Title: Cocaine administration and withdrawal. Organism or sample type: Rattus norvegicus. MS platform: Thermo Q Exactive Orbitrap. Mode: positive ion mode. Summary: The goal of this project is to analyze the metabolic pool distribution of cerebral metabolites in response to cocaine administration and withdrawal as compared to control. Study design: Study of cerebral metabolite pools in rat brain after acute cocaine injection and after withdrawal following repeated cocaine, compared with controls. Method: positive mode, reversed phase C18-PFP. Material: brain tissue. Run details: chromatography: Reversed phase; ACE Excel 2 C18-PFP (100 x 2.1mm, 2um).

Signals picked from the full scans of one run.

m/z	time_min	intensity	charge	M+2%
209.8	0.46	3.9e4	-	-
154.6	0.51	1.1e5	-	-
308.3	0.53	5.8e4	-	-
264.0	0.53	3.3e4	-	-
203.1	0.53	2.8e4	-	-
262.8	0.54	5.6e4	-	-
402.6	0.54	5.0e4	-	-
184.1	0.54	4.3e4	-	-
544.9	0.54	3.8e4	-	-
332.6	0.54	3.4e4	1	-
430.9	0.54	2.8e4	-	-
198.5	0.54	2.7e4	-	-
431.8	0.54	2.6e4	-	-
467.3	0.54	2.5e4	-	-
400.3	0.55	6.6e4	-	-
262.0	0.55	5.4e4	-	-
305.8	0.55	4.7e4	-	-
486.8	0.55	4.0e4	-	-
246.2	0.55	3.8e4	-	-
521.0	0.55	3.2e4	-	-
424.0	0.55	3.2e4	-	-
569.0	0.55	2.7e4	-	-
276.3	0.55	2.5e4	-	-
162.4	0.55	7.1e4	-	-
260.8	0.55	5.4e4	-	-
444.4	0.55	4.6e4	-	-
318.6	0.55	4.3e4	-	-
515.1	0.55	4.2e4	-	-
427.7	0.55	4.1e4	-	-
304.9	0.55	4.1e4	-	-
306.8	0.55	3.8e4	-	-
86.3	0.55	3.5e4	-	-
698.8	0.55	3.5e4	-	-
543.9	0.55	3.3e4	-	-
630.2	0.55	3.1e4	1	-
660.4	0.55	3.0e4	-	-
268.8	0.55	2.8e4	-	-
516.0	0.55	2.7e4	-	-
437.8	0.55	2.7e4	-	-
254.3	0.55	2.6e4	-	-
443.4	0.55	2.6e4	-	-
142.3	0.55	2.5e4	-	-
628.7	0.55	2.5e4	-	-
432.9	0.55	2.4e4	-	-
559.6	0.55	2.4e4	-	-
161.1	0.56	5.6e4	-	-
401.8	0.56	5.3e4	-	-
550.5	0.56	5.2e4	-	-
205.0	0.56	3.8e4	-	-
452.8	0.56	3.7e4	-	-
286.8	0.56	3.7e4	-	-
332.1	0.56	3.5e4	-	-
458.8	0.56	3.5e4	-	-
530.4	0.56	3.1e4	-	-
422.1	0.56	2.8e4	-	-
545.8	0.56	2.7e4	-	-
560.4	0.56	2.7e4	-	-
482.4	0.56	2.6e4	-	-
672.1	0.56	2.6e4	-	-
320.6	0.56	2.6e4	-	-
518.5	0.56	2.6e4	-	-
729.1	0.56	2.5e4	-	-
429.6	0.56	2.5e4	-	-
566.9	0.56	2.5e4	-	-
184.8	0.57	1.0e5	-	-
248.0	0.57	8.5e4	-	-
445.9	0.57	5.1e4	1	-
474.0	0.57	4.1e4	-	-
529.2	0.57	3.9e4	-	-
488.0	0.57	3.0e4	-	-
254.9	0.57	2.9e4	-	-
430.6	0.57	2.8e4	-	-
319.0	0.57	2.6e4	-	-
625.5	0.57	2.6e4	-	-
298.3	0.57	2.5e4	-	-
499.6	0.57	2.4e4	-	-
492.8	0.57	2.4e4	-	-
318.1	0.58	3.1e4	-	-
302.9	0.58	3.0e4	-	-
301.0	0.58	3.0e4	-	-
316.9	0.58	2.6e4	-	-
549.9	0.58	2.6e4	-	-
619.1	0.58	2.5e4	-	-
508.7	0.58	2.4e4	-	-
330.8	0.58	2.4e4	-	-
414.2	0.58	5.0e4	-	-
673.2	0.58	3.1e4	-	-
640.2	0.58	2.6e4	-	-
485.7	0.58	2.5e4	-	-
434.8	0.58	2.4e4	-	-
215.2	0.59	4.0e4	-	-
224.2	0.59	3.4e4	-	-
288.9	0.59	3.0e4	-	-
440.9	0.60	2.5e4	-	-
80.3	0.60	4.7e4	-	-
775.6	0.60	2.6e4	-	-
908.9	0.60	2.5e4	-	-
580.4	0.60	2.4e4	-	-
85.1	0.61	8.6e4	-	-
655.7	0.61	4.9e4	-	-
